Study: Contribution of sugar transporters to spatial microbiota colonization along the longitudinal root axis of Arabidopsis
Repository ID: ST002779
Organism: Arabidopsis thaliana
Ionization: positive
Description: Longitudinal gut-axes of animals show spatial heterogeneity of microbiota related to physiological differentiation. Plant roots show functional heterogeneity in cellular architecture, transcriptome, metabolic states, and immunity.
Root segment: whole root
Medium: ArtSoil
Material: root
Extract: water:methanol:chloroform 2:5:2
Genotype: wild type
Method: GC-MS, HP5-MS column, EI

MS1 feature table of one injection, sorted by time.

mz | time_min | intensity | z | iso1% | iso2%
241.060 | 7.51 | 3.0e3 | - | - | -
184.047 | 7.52 | 1.5e4 | 1 | 12 | 6
134.048 | 7.52 | 1.5e4 | 1 | 11 | 5
110.025 | 7.52 | 5.8e3 | 1 | 6 | -
355.082 | 7.52 | 3.7e3 | 1 | 38 | 25
267.009 | 7.52 | 2.9e3 | - | - | -
61.023 | 7.55 | 9.2e3 | - | - | -
102.040 | 7.55 | 2.2e4 | - | - | -
146.086 | 7.55 | 2.1e4 | - | - | -
60.033 | 7.55 | 1.8e4 | - | - | -
119.080 | 7.55 | 1.7e4 | - | - | -
104.058 | 7.55 | 1.7e4 | - | - | -
130.062 | 7.55 | 1.5e4 | - | - | -
99.041 | 7.55 | 1.4e4 | - | - | -
162.082 | 7.55 | 1.1e4 | - | - | -
72.041 | 7.55 | 1.1e4 | - | - | -
171.083 | 7.55 | 9.8e3 | - | - | -
102.072 | 7.55 | 9.7e3 | - | - | -
100.011 | 7.55 | 7.5e3 | - | - | -
116.050 | 7.55 | 7.0e3 | - | - | -
101.060 | 7.55 | 6.2e3 | - | - | -
105.064 | 7.55 | 4.5e3 | - | - | -
189.094 | 7.55 | 4.3e3 | - | - | -
100.057 | 7.55 | 3.9e3 | - | - | -
70.025 | 7.55 | 3.6e3 | - | - | -
71.025 | 7.55 | 3.0e3 | - | - | -
172.090 | 7.55 | 2.9e3 | - | - | -
157.066 | 7.55 | 2.8e3 | - | - | -
131.045 | 7.56 | 7.2e3 | - | - | -
176.099 | 7.56 | 3.7e3 | - | - | -
211.008 | 7.57 | 1.5e4 | 1 | 15 | -
253.056 | 7.57 | 5.1e3 | 1 | 18 | -
188.099 | 7.60 | 7.1e3 | - | - | -
216.095 | 7.60 | 6.9e3 | 1 | 22 | -
172.067 | 7.60 | 6.1e3 | - | - | -
117.075 | 7.60 | 3.5e3 | - | - | -
71.088 | 7.61 | 1.1e4 | 1 | 10 | -
85.104 | 7.61 | 5.0e3 | 1 | 12 | -
69.072 | 7.61 | 3.2e3 | - | - | -
70.079 | 7.61 | 2.8e3 | - | - | -
71.087 | 7.67 | 2.9e3 | - | - | -
117.076 | 7.78 | 8.4e3 | - | - | -
127.027 | 7.80 | 1.2e4 | - | - | -
72.041 | 7.80 | 2.2e4 | - | - | -
60.027 | 7.80 | 2.2e4 | - | - | -
116.057 | 7.80 | 2.0e4 | - | - | -
91.039 | 7.80 | 1.7e4 | - | - | -
76.027 | 7.80 | 1.6e4 | - | - | -
195.044 | 7.80 | 1.5e4 | 1 | 10 | -
107.022 | 7.80 | 1.4e4 | - | - | -
108.029 | 7.80 | 1.2e4 | - | - | -
61.013 | 7.80 | 1.2e4 | - | - | -
143.019 | 7.80 | 9.9e3 | - | - | -
88.022 | 7.80 | 9.4e3 | - | - | -
131.077 | 7.80 | 8.0e3 | - | - | -
64.014 | 7.80 | 7.9e3 | - | - | -
126.020 | 7.80 | 7.6e3 | - | - | -
81.000 | 7.80 | 6.0e3 | - | - | -
200.078 | 7.80 | 5.9e3 | - | - | -
109.019 | 7.80 | 5.4e3 | - | - | -
232.050 | 7.80 | 5.2e3 | 1 | 17 | -
227.066 | 7.80 | 4.5e3 | - | - | -
120.035 | 7.80 | 4.2e3 | - | - | -
119.052 | 7.80 | 3.6e3 | - | - | -
88.058 | 7.80 | 3.6e3 | - | - | -
158.068 | 7.80 | 3.5e3 | - | - | -
71.033 | 7.80 | 3.4e3 | - | - | -
86.040 | 7.80 | 2.9e3 | - | - | -
90.024 | 7.80 | 2.7e3 | - | - | -
70.022 | 7.81 | 7.1e3 | - | - | -
100.025 | 7.81 | 5.7e3 | - | - | -
369.134 | 7.84 | 2.0e4 | 1 | 37 | 24
265.029 | 7.84 | 7.1e3 | 1 | 28 | 18
207.039 | 7.84 | 5.5e3 | - | - | -
248.997 | 7.84 | 4.8e3 | 1 | 27 | -
71.087 | 7.86 | 3.3e3 | - | - | -
218.119 | 7.87 | 4.8e3 | - | - | -
169.038 | 7.91 | 6.3e3 | - | - | -
193.112 | 7.91 | 2.8e3 | - | - | -
169.039 | 7.95 | 5.0e3 | 1 | 16 | -
227.124 | 7.96 | 3.6e3 | - | - | -
159.125 | 7.99 | 4.6e3 | - | - | -
248.998 | 8.04 | 2.0e4 | 1 | 26 | 29
191.010 | 8.04 | 6.8e3 | - | - | -
285.058 | 8.04 | 3.2e3 | - | - | -
299.077 | 8.04 | 2.8e3 | - | - | -
148.178 | 8.04 | 2.8e3 | - | - | -
207.040 | 8.04 | 1.9e4 | 1 | 19 | 15
74.048 | 8.04 | 1.8e4 | - | - | -
131.041 | 8.04 | 1.7e4 | - | - | -
66.023 | 8.04 | 1.1e4 | - | - | -
133.048 | 8.04 | 7.7e3 | - | - | -
150.060 | 8.04 | 5.7e3 | - | - | -
100.023 | 8.04 | 5.0e3 | - | - | -
151.052 | 8.04 | 2.9e3 | - | - | -
173.066 | 8.04 | 1.4e4 | - | - | -
99.041 | 8.04 | 1.1e4 | - | - | -
146.087 | 8.04 | 1.1e4 | - | - | -
132.039 | 8.04 | 8.9e3 | - | - | -
87.036 | 8.04 | 4.4e3 | - | - | -
115.008 | 8.04 | 3.9e3 | - | - | -
86.045 | 8.06 | 8.2e3 | - | - | -
100.059 | 8.06 | 3.3e3 | - | - | -
155.048 | 8.07 | 5.7e3 | - | - | -
110.025 | 8.07 | 6.5e3 | - | - | -
221.092 | 8.10 | 2.9e3 | 1 | 22 | -
71.088 | 8.11 | 3.3e3 | - | - | -
100.025 | 8.13 | 2.8e3 | - | - | -
248.086 | 8.14 | 3.3e3 | 1 | 21 | 14
106.069 | 8.14 | 2.1e4 | 1 | 9 | -
131.091 | 8.15 | 9.5e3 | 1 | 15 | -
117.077 | 8.15 | 1.9e4 | - | - | -
116.069 | 8.15 | 7.9e3 | - | - | -
101.045 | 8.15 | 7.1e3 | 1 | 12 | -
130.073 | 8.15 | 5.7e3 | - | - | -
103.060 | 8.15 | 2.8e3 | - | - | -
191.100 | 8.15 | 2.7e3 | - | - | -
89.045 | 8.16 | 3.2e3 | - | - | -
100.078 | 8.16 | 3.5e3 | - | - | -
181.060 | 8.19 | 3.2e3 | - | - | -
194.083 | 8.19 | 4.0e3 | - | - | -
110.025 | 8.20 | 1.9e4 | 1 | 6 | -
336.059 | 8.21 | 9.6e3 | 1 | 20 | 9
241.057 | 8.21 | 5.3e3 | 1 | 23 | -
71.088 | 8.23 | 4.3e3 | - | - | -
217.081 | 8.25 | 5.0e3 | 1 | 16 | -
190.178 | 8.29 | 1.3e4 | 1 | 14 | -
115.058 | 8.29 | 4.3e3 | - | - | -
64.032 | 8.29 | 4.1e3 | - | - | -
117.074 | 8.29 | 4.0e3 | - | - | -
65.041 | 8.29 | 3.7e3 | - | - | -
91.057 | 8.29 | 6.7e3 | 1 | 11 | -
119.089 | 8.29 | 3.0e3 | 1 | 14 | -
105.073 | 8.29 | 2.9e3 | - | - | -
132.088 | 8.32 | 1.9e4 | - | - | -
144.053 | 8.32 | 3.5e3 | - | - | -
85.104 | 8.32 | 7.3e3 | 1 | 9 | -
71.088 | 8.32 | 7.1e3 | 1 | 9 | -
69.072 | 8.33 | 3.7e3 | - | - | -
201.137 | 8.33 | 2.0e4 | 1 | 17 | -
117.041 | 8.33 | 2.0e4 | - | - | -
129.042 | 8.33 | 7.6e3 | - | - | -
228.075 | 8.36 | 6.6e3 | - | - | -
110.025 | 8.36 | 3.6e3 | 1 | 10 | -
131.091 | 8.38 | 6.4e3 | - | - | -
186.101 | 8.39 | 3.2e3 | 1 | 20 | -
103.023 | 8.39 | 3.3e3 | - | - | -
86.045 | 8.44 | 1.8e4 | 1 | 10 | -
100.061 | 8.44 | 1.7e4 | - | - | -
262.157 | 8.44 | 4.6e3 | - | - | -
133.054 | 8.44 | 6.8e3 | - | - | -
130.068 | 8.44 | 6.8e3 | - | - | -
259.089 | 8.45 | 4.4e3 | 1 | 20 | -
158.142 | 8.49 | 1.5e4 | 1 | 14 | 5
71.088 | 8.51 | 1.9e4 | - | - | -
85.104 | 8.51 | 1.3e4 | - | - | -
84.095 | 8.51 | 3.0e3 | - | - | -
83.088 | 8.51 | 2.8e3 | - | - | -
70.079 | 8.51 | 6.2e3 | - | - | -
69.072 | 8.51 | 4.7e3 | - | - | -
99.120 | 8.51 | 2.8e3 | - | - | -
118.039 | 8.53 | 2.4e4 | - | - | -
373.104 | 8.53 | 1.8e4 | 1 | 35 | 24
293.153 | 8.53 | 1.3e4 | 1 | 29 | 17
175.066 | 8.53 | 1.3e4 | - | - | -
287.049 | 8.53 | 1.0e4 | - | - | -
87.025 | 8.53 | 4.5e3 | - | - | -
174.096 | 8.53 | 4.1e3 | - | - | -
164.066 | 8.53 | 3.7e3 | - | - | -
206.242 | 8.53 | 3.6e3 | - | - | -
263.141 | 8.53 | 3.4e3 | - | - | -
359.058 | 8.53 | 3.2e3 | - | - | -
162.060 | 8.53 | 2.9e3 | - | - | -
71.033 | 8.53 | 2.5e4 | - | - | -
122.973 | 8.53 | 2.5e4 | 1 | 7 | -
106.974 | 8.53 | 2.5e4 | - | - | -
318.104 | 8.53 | 2.5e4 | 1 | 22 | -
163.066 | 8.53 | 2.2e4 | - | - | -
101.045 | 8.53 | 2.2e4 | - | - | -
70.026 | 8.53 | 2.1e4 | - | - | -
192.095 | 8.53 | 2.1e4 | - | - | -
145.055 | 8.53 | 1.9e4 | 1 | 20 | -
223.085 | 8.53 | 1.9e4 | - | - | -
177.077 | 8.53 | 1.8e4 | 1 | 22 | -
85.050 | 8.53 | 1.8e4 | - | - | -
76.033 | 8.53 | 1.8e4 | - | - | -
181.964 | 8.53 | 1.7e4 | - | - | -
88.956 | 8.53 | 1.7e4 | - | - | -
87.065 | 8.53 | 1.7e4 | - | - | -
254.003 | 8.53 | 1.6e4 | - | - | -
239.077 | 8.53 | 1.5e4 | - | - | -
302.324 | 8.53 | 1.5e4 | - | - | -
120.003 | 8.53 | 1.5e4 | - | - | -
60.034 | 8.53 | 1.4e4 | - | - | -
113.033 | 8.53 | 1.4e4 | - | - | -
229.040 | 8.53 | 1.4e4 | - | - | -
293.152 | 8.53 | 1.2e4 | 1 | 31 | 18
103.974 | 8.53 | 1.2e4 | - | - | -
175.011 | 8.53 | 1.1e4 | - | - | -
179.981 | 8.53 | 1.1e4 | - | - | -
160.993 | 8.53 | 1.1e4 | - | - | -
175.988 | 8.53 | 1.1e4 | - | - | -
165.975 | 8.53 | 1.0e4 | - | - | -
159.071 | 8.53 | 1.0e4 | 1 | 19 | -
86.977 | 8.53 | 1.0e4 | - | - | -
90.946 | 8.53 | 9.8e3 | - | - | -
116.067 | 8.53 | 9.8e3 | - | - | -
137.981 | 8.53 | 9.7e3 | - | - | -
91.056 | 8.53 | 9.6e3 | - | - | -
88.987 | 8.53 | 9.0e3 | - | - | -
138.988 | 8.53 | 8.6e3 | - | - | -
100.995 | 8.53 | 8.3e3 | - | - | -
121.989 | 8.53 | 7.9e3 | - | - | -
163.977 | 8.53 | 7.9e3 | - | - | -
297.067 | 8.53 | 7.8e3 | - | - | -
154.993 | 8.53 | 7.7e3 | - | - | -
306.968 | 8.53 | 7.5e3 | - | - | -
308.969 | 8.53 | 7.5e3 | - | - | -
238.986 | 8.53 | 7.4e3 | - | - | -
101.999 | 8.53 | 7.2e3 | - | - | -
311.081 | 8.53 | 5.7e3 | - | - | -
63.002 | 8.53 | 5.7e3 | - | - | -
237.060 | 8.53 | 5.1e3 | - | - | -
105.983 | 8.53 | 5.1e3 | - | - | -
106.019 | 8.53 | 4.8e3 | - | - | -
241.061 | 8.53 | 4.8e3 | - | - | -
198.982 | 8.53 | 4.7e3 | - | - | -
87.028 | 8.53 | 4.7e3 | - | - | -
224.067 | 8.53 | 4.6e3 | - | - | -
158.981 | 8.53 | 4.4e3 | - | - | -
387.154 | 8.53 | 4.4e3 | - | - | -
154.015 | 8.53 | 4.2e3 | - | - | -
96.009 | 8.53 | 4.2e3 | - | - | -
143.043 | 8.53 | 4.1e3 | - | - | -
174.093 | 8.53 | 4.0e3 | - | - | -
128.068 | 8.53 | 3.9e3 | - | - | -
62.014 | 8.53 | 3.9e3 | - | - | -
282.044 | 8.53 | 3.7e3 | - | - | -
149.943 | 8.53 | 3.5e3 | - | - | -
83.035 | 8.53 | 3.4e3 | - | - | -
111.981 | 8.53 | 3.3e3 | - | - | -
240.075 | 8.53 | 3.1e3 | - | - | -
176.068 | 8.53 | 3.1e3 | - | - | -
102.044 | 8.53 | 2.9e3 | - | - | -
134.513 | 8.53 | 2.9e3 | - | - | -
99.025 | 8.53 | 2.8e3 | - | - | -
177.995 | 8.53 | 1.3e4 | - | - | -
175.012 | 8.53 | 1.0e4 | - | - | -
66.024 | 8.53 | 9.6e3 | - | - | -
107.016 | 8.53 | 8.8e3 | - | - | -
251.995 | 8.53 | 8.0e3 | - | - | -
104.001 | 8.53 | 7.2e3 | - | - | -
108.960 | 8.53 | 5.3e3 | - | - | -
168.965 | 8.53 | 3.6e3 | - | - | -
314.654 | 8.53 | 3.2e3 | - | - | -
149.062 | 8.57 | 7.0e3 | - | - | -
71.088 | 8.60 | 5.0e3 | - | - | -
85.104 | 8.60 | 3.6e3 | - | - | -
163.003 | 8.62 | 2.7e3 | 1 | 19 | -
181.014 | 8.62 | 5.9e3 | 1 | 15 | -
154.998 | 8.62 | 5.5e3 | 1 | 8 | -
314.106 | 8.65 | 3.1e3 | - | - | -
228.075 | 8.65 | 2.9e3 | - | - | -
183.053 | 8.66 | 3.2e3 | - | - | -
71.088 | 8.67 | 4.2e3 | 1 | 9 | -
429.103 | 8.68 | 3.8e3 | - | - | -
341.031 | 8.68 | 7.0e3 | 1 | 38 | 26
231.095 | 8.69 | 4.7e3 | - | - | -
180.054 | 8.70 | 1.9e4 | 1 | 16 | 5
106.032 | 8.70 | 5.6e3 | - | - | -
78.032 | 8.70 | 1.3e4 | - | - | -
136.062 | 8.70 | 1.2e4 | 1 | 15 | 5
132.053 | 8.74 | 2.8e3 | - | - | -
130.073 | 8.74 | 1.4e4 | - | - | -
158.141 | 8.74 | 9.1e3 | - | - | -
117.076 | 8.74 | 8.0e3 | - | - | -
219.118 | 8.74 | 7.3e3 | 1 | 19 | -
146.104 | 8.74 | 3.7e3 | - | - | -
71.088 | 8.75 | 4.5e3 | - | - | -
85.104 | 8.75 | 2.7e3 | - | - | -
142.109 | 8.78 | 3.9e3 | - | - | -
324.997 | 8.80 | 2.7e3 | 1 | 30 | 29
341.030 | 8.80 | 9.9e3 | 1 | 31 | 20
429.105 | 8.80 | 4.6e3 | 1 | 44 | 34
69.072 | 8.81 | 3.3e3 | - | - | -
85.104 | 8.81 | 3.0e3 | - | - | -
248.141 | 8.89 | 2.4e4 | 1 | 24 | 11
86.046 | 8.89 | 1.4e4 | 1 | 11 | -
276.137 | 8.89 | 7.9e3 | 1 | 27 | 15
100.061 | 8.89 | 7.6e3 | - | - | -
133.052 | 8.89 | 7.3e3 | - | - | -
69.072 | 8.90 | 3.1e3 | - | - | -
150.061 | 8.90 | 5.1e3 | - | - | -
116.035 | 8.90 | 2.9e3 | - | - | -
172.062 | 8.91 | 1.4e4 | - | - | -
129.041 | 8.91 | 1.1e4 | - | - | -
173.068 | 8.91 | 5.6e3 | - | - | -
61.013 | 8.91 | 5.2e3 | - | - | -
72.042 | 8.91 | 3.7e3 | - | - | -
113.045 | 8.91 | 3.1e3 | - | - | -
151.049 | 8.91 | 3.0e3 | - | - | -
249.088 | 8.91 | 2.8e3 | - | - | -
345.026 | 8.97 | 8.2e3 | 1 | 21 | -
433.101 | 8.97 | 6.7e3 | 1 | 24 | 8
133.049 | 8.97 | 3.2e3 | - | - | -
207.039 | 8.97 | 1.3e4 | 1 | 23 | 15
310.983 | 8.97 | 7.9e3 | 1 | 32 | 24
191.009 | 8.97 | 5.8e3 | - | - | -
413.072 | 8.97 | 5.1e3 | - | - | -
248.998 | 8.97 | 4.4e3 | 1 | 28 | -
294.952 | 8.97 | 4.0e3 | - | - | -
359.041 | 8.97 | 3.5e3 | - | - | -
133.046 | 8.97 | 3.1e3 | - | - | -
250.981 | 8.97 | 4.7e3 | 1 | 22 | -
267.009 | 8.97 | 4.7e3 | - | - | -
267.124 | 9.01 | 9.5e3 | 1 | 17 | 7
120.066 | 9.01 | 3.2e3 | - | - | -
134.048 | 9.01 | 2.3e4 | 1 | 14 | -
184.047 | 9.01 | 2.1e4 | 1 | 11 | 6
112.059 | 9.01 | 1.8e4 | 1 | 9 | -
224.116 | 9.01 | 1.7e4 | 1 | 18 | -
90.038 | 9.01 | 1.2e4 | - | - | -
110.026 | 9.01 | 1.1e4 | - | - | -
71.088 | 9.01 | 8.2e3 | 1 | 11 | -
60.028 | 9.01 | 8.0e3 | - | - | -
132.067 | 9.01 | 6.7e3 | - | - | -
108.030 | 9.01 | 6.6e3 | 1 | 7 | -
85.104 | 9.01 | 6.0e3 | 1 | 12 | -
223.108 | 9.01 | 4.8e3 | - | - | -
69.072 | 9.01 | 3.8e3 | - | - | -
63.009 | 9.01 | 3.8e3 | - | - | -
185.116 | 9.01 | 3.7e3 | 1 | 18 | -
84.046 | 9.01 | 3.4e3 | - | - | -
118.052 | 9.01 | 3.0e3 | - | - | -
70.079 | 9.01 | 2.9e3 | - | - | -
150.058 | 9.01 | 2.8e3 | - | - | -
130.073 | 9.01 | 4.7e3 | - | - | -
180.054 | 9.03 | 6.8e3 | 1 | 18 | -
136.062 | 9.03 | 3.9e3 | 1 | 15 | -
341.031 | 9.09 | 3.7e3 | - | - | -
71.088 | 9.11 | 3.7e3 | 1 | 9 | -
227.090 | 9.14 | 2.0e4 | 1 | 14 | -
100.061 | 9.14 | 6.2e3 | - | - | -
202.078 | 9.14 | 5.0e3 | 1 | 19 | -
186.062 | 9.14 | 4.4e3 | 1 | 19 | -
110.025 | 9.14 | 2.9e3 | 1 | 9 | -
117.042 | 9.15 | 6.4e3 | - | - | -
205.114 | 9.16 | 8.1e3 | - | - | -
133.051 | 9.16 | 7.2e3 | - | - | -
133.019 | 9.16 | 7.1e3 | - | - | -
307.133 | 9.16 | 5.8e3 | - | - | -
102.053 | 9.16 | 5.6e3 | - | - | -
103.059 | 9.16 | 5.2e3 | - | - | -
130.062 | 9.16 | 4.2e3 | - | - | -
117.040 | 9.16 | 6.6e3 | - | - | -
341.029 | 9.18 | 5.2e3 | - | - | -
184.047 | 9.19 | 1.6e4 | 1 | 12 | 6
134.048 | 9.19 | 1.3e4 | 1 | 13 | -
285.116 | 9.19 | 7.2e3 | 1 | 21 | -
174.119 | 9.19 | 3.1e3 | 1 | 16 | -
241.091 | 9.23 | 1.1e4 | - | - | -
255.107 | 9.23 | 6.5e3 | - | - | -
99.030 | 9.23 | 6.0e3 | - | - | -
256.113 | 9.23 | 4.7e3 | - | - | -
99.029 | 9.23 | 6.5e3 | - | - | -
143.058 | 9.25 | 9.9e3 | 1 | 10 | -
133.020 | 9.25 | 4.1e3 | - | - | -
83.035 | 9.25 | 2.8e3 | - | - | -
217.080 | 9.25 | 4.3e3 | - | - | -
133.051 | 9.25 | 2.9e3 | - | - | -
222.093 | 9.33 | 3.6e3 | - | - | -
221.093 | 9.33 | 1.6e4 | - | - | -
281.061 | 9.33 | 9.2e3 | 1 | 28 | 16
267.009 | 9.33 | 8.7e3 | 1 | 26 | 20
355.083 | 9.33 | 7.6e3 | 1 | 36 | 24
443.158 | 9.33 | 7.3e3 | 1 | 42 | 28
217.115 | 9.34 | 4.0e3 | 1 | 24 | 10
184.048 | 9.34 | 2.9e3 | - | - | -
132.063 | 9.37 | 4.5e3 | - | - | -
129.041 | 9.38 | 1.9e4 | - | - | -
131.054 | 9.38 | 1.4e4 | - | - | -
74.050 | 9.38 | 6.2e3 | - | - | -
61.013 | 9.38 | 4.6e3 | - | - | -
143.058 | 9.38 | 3.1e3 | - | - | -
109.105 | 9.38 | 2.2e4 | - | - | -
129.132 | 9.38 | 2.0e4 | 1 | 11 | -
72.059 | 9.38 | 1.7e4 | - | - | -
71.051 | 9.38 | 1.0e4 | - | - | -
81.073 | 9.38 | 8.1e3 | - | - | -
67.057 | 9.38 | 7.6e3 | - | - | -
71.086 | 9.38 | 5.7e3 | - | - | -
110.111 | 9.38 | 5.1e3 | - | - | -
84.096 | 9.38 | 4.7e3 | - | - | -
130.068 | 9.38 | 4.0e3 | - | - | -
111.121 | 9.38 | 1.9e4 | 1 | 10 | -
83.088 | 9.38 | 8.8e3 | - | - | -
95.089 | 9.38 | 6.5e3 | - | - | -
85.103 | 9.38 | 4.2e3 | - | - | -
82.079 | 9.38 | 3.2e3 | - | - | -
96.096 | 9.38 | 2.7e3 | - | - | -
